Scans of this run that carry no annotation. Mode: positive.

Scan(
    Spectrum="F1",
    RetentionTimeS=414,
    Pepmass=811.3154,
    msms=[(86.0981,0.04),(125.0000,0.08),(184.0732,1.00),(184.9623,0.04),(185.0760,0.30),(524.3715,0.03),(525.3734,0.03),(527.3329,0.01),(807.9934,0.01),(808.9958,0.16)]
)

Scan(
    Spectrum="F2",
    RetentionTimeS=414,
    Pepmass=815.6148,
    msms=[(184.0727,0.15),(185.0769,0.04),(186.0778,0.04),(369.3551,0.02),(759.5736,0.02),(786.5970,0.27),(787.6076,0.02),(810.5998,0.30),(811.5856,0.02),(815.6168,1.00)]
)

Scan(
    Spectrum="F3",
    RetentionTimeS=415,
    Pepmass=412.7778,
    msms=[(86.0972,0.02),(119.0147,0.01),(163.0192,0.05),(184.0690,0.01),(319.1956,1.00),(323.2297,0.12),(337.2047,0.20),(412.7782,0.33)]
)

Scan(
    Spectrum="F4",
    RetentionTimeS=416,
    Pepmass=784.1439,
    msms=[(184.0728,0.99),(243.2118,0.04),(369.3514,1.00),(370.3591,0.05),(381.1912,0.07),(383.3637,0.04),(749.5319,0.05),(749.5562,0.06),(764.6014,0.03),(766.5716,0.05)]
)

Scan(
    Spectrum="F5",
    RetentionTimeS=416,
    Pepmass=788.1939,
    msms=[(86.0978,0.02),(125.0002,0.05),(184.0734,1.00),(185.0764,0.28),(186.0777,0.05),(525.3760,0.01),(785.0700,0.04),(786.0714,0.03),(786.6104,0.01)]
)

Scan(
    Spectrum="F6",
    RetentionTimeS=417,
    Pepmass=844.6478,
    msms=[(184.0731,0.11),(786.5986,1.00),(844.6477,0.21)]
)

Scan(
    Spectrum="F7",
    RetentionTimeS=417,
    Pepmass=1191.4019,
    msms=[(184.0730,0.07),(786.5992,1.00),(787.6045,0.18),(788.6015,0.02),(808.5806,0.04),(809.5852,0.05),(810.5986,0.49),(811.6013,0.08),(1191.3855,0.06)]
)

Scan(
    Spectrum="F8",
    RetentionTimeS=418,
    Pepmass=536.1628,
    msms=[(147.0645,0.05),(221.0835,0.05),(281.0507,0.60),(299.0627,0.11),(326.9660,0.13),(341.0161,0.07),(415.0380,0.22),(503.1074,0.29),(519.1394,0.24),(536.1656,1.00)]
)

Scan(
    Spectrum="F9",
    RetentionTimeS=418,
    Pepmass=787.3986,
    msms=[(86.0981,0.03),(124.9998,0.08),(184.0731,1.00),(184.9611,0.03),(185.0758,0.40),(524.3702,0.03),(525.3732,0.04),(604.5359,0.02),(785.0732,0.21)]
)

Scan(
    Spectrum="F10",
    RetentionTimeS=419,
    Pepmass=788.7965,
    msms=[(125.0001,0.06),(184.0732,1.00),(185.0762,0.54),(186.0777,0.26),(369.3510,0.02),(525.3698,0.02),(526.3741,0.02),(786.0723,0.14),(786.5925,0.02)]
)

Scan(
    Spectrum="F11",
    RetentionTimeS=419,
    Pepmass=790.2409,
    msms=[(184.0732,1.00),(185.0765,0.38),(186.0776,0.34),(369.3519,0.15),(628.5850,0.10),(775.6059,0.15),(776.6104,0.21),(786.5957,0.26),(787.6014,0.27),(788.6078,0.21)]
)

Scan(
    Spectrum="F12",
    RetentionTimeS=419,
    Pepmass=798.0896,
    msms=[(184.0727,1.00),(369.3492,0.16),(502.3260,0.09),(625.5161,0.14),(749.5117,0.13),(750.5128,0.11),(786.6001,0.99),(787.6004,0.85),(788.6060,0.09),(798.0873,0.34)]
)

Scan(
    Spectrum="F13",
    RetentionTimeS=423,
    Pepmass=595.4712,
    msms=[(227.1241,0.16),(337.2734,0.08),(369.3495,0.24),(383.3338,0.89),(535.4233,0.08),(560.4830,0.15),(563.4423,0.16),(577.4635,0.12),(578.4683,0.19),(595.4717,1.00)]
)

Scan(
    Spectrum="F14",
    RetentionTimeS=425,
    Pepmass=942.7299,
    msms=[(277.2161,0.04),(597.4879,0.06),(613.4821,0.13),(627.4595,0.14),(629.4732,0.09),(807.6078,0.04),(825.6208,0.03),(889.6874,0.28),(907.6992,0.49),(942.7241,1.00)]
)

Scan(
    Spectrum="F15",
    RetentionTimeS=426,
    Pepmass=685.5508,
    msms=[(121.1022,0.03),(161.1342,0.03),(175.1573,0.03),(229.1994,0.04),(243.2045,0.03),(317.2096,0.10),(369.3527,0.59),(370.3540,0.13),(383.3276,0.08),(685.5550,1.00)]
)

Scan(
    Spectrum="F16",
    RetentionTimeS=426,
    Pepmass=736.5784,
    msms=[(315.1945,0.07),(333.2050,0.12),(367.3364,0.09),(369.3518,0.81),(370.3549,0.13),(383.3290,0.27),(683.5361,0.12),(701.5476,0.25),(719.5603,0.16),(736.5803,1.00)]
)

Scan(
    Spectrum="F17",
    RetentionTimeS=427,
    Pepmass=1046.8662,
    msms=[(369.3505,1.00),(485.3971,0.07),(502.4230,0.30),(520.4147,0.09),(527.4456,0.26),(575.5037,0.04),(603.5262,0.03),(993.7478,0.07),(1011.6852,0.05),(1028.7595,0.04)]
)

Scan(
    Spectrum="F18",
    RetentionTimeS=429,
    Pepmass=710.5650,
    msms=[(324.2180,0.10),(325.2021,0.07),(334.2410,0.08),(369.3524,0.35),(383.3300,0.61),(650.5015,1.00),(675.5341,0.06),(692.5651,0.09),(693.5433,0.48),(710.5664,0.72)]
)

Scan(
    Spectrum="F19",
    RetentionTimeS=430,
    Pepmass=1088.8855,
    msms=[(369.3524,0.77),(502.4223,0.25),(527.4429,0.22),(534.5247,1.00),(537.4409,0.10),(537.5364,0.35),(552.5348,0.69),(574.5172,0.12),(575.5175,0.07),(812.5972,0.12)]
)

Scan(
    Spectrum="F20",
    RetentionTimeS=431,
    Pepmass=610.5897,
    msms=[(59.0629,0.15),(264.2735,0.01),(311.2571,0.01),(338.2854,0.01),(355.0710,0.01),(369.3509,0.25),(534.5158,0.02),(575.4865,0.02),(593.4572,0.01),(610.5850,1.00)]
)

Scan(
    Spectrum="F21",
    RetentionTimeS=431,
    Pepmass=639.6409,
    msms=[(88.1132,0.48),(264.2653,0.14),(369.3513,0.13),(509.1860,0.07),(510.2869,0.11),(534.5217,0.46),(552.5242,0.11),(622.3068,0.28),(622.3950,0.06),(639.6389,1.00)]
)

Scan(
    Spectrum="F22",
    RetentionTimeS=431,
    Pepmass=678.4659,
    msms=[(369.3437,0.01),(383.3350,0.01),(493.2603,0.05),(537.5228,0.02),(549.3110,0.12),(605.3762,0.14),(660.7528,0.02),(661.4337,1.00),(661.5462,0.02),(678.4610,0.07)]
)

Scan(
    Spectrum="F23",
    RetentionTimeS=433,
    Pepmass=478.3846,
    msms=[(88.1140,1.00),(443.3386,0.18),(478.3892,0.46)]
)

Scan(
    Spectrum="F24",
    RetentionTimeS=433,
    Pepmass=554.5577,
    msms=[(253.2721,0.04),(264.2693,0.26),(265.2717,0.41),(266.2756,0.21),(283.2831,0.06),(284.2867,0.04),(369.3506,0.17),(506.5188,0.03),(518.5205,0.12),(536.5308,1.00)]
)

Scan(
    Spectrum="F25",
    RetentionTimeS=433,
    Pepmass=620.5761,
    msms=[(89.0602,0.03),(133.0861,0.09),(177.1134,0.03),(239.1476,0.23),(264.2642,0.03),(265.2740,0.02),(369.3514,0.12),(553.4624,0.05),(585.5146,0.04),(620.5837,1.00)]
)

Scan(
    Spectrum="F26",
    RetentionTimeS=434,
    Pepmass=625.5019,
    msms=[(59.0624,0.15),(135.1183,0.03),(239.1251,0.08),(276.7015,0.11),(369.3525,0.34),(370.3534,0.84),(534.5403,0.15),(552.5415,0.15),(608.4730,0.20),(625.4943,1.00)]
)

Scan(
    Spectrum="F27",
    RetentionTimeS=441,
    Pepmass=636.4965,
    msms=[(147.1135,0.03),(161.1313,0.03),(243.2096,0.02),(259.2430,0.02),(338.2766,0.03),(339.2811,0.04),(369.3516,1.00),(601.5065,0.20),(619.5206,0.15),(636.5046,0.34)]
)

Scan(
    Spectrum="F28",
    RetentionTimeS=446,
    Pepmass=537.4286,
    msms=[(81.0722,0.06),(147.1187,0.07),(151.0845,0.06),(161.1352,0.07),(215.1799,0.10),(233.2278,0.06),(257.2157,0.06),(281.0574,0.05),(369.3554,1.00),(370.3490,0.06)]
)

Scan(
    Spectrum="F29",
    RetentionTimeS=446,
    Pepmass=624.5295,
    msms=[(88.1132,0.17),(243.2151,0.04),(247.2411,0.04),(259.2434,0.05),(369.3519,1.00),(370.3608,0.04),(383.3651,0.19),(589.5231,0.05),(607.4608,0.06),(607.4855,0.04)]
)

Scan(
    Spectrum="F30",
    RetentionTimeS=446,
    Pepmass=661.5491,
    msms=[(243.2120,0.02),(257.2229,0.01),(293.2113,0.06),(367.3367,0.02),(369.3504,0.21),(370.3524,0.03),(383.3300,0.23),(643.5379,0.02),(644.5267,0.02),(661.5533,1.00)]
)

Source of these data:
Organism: Rattus norvegicus
Run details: method: reversed phase LC-QTOF; genotype: low capacity runner; feeding state: Fed; time: 52 weeks of diet; treatment: ad libitum feeding; material: plasma
Study: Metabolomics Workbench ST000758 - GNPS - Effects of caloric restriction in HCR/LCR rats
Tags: Metabolomics Workbench, ST000758, MS analysis
MassIVE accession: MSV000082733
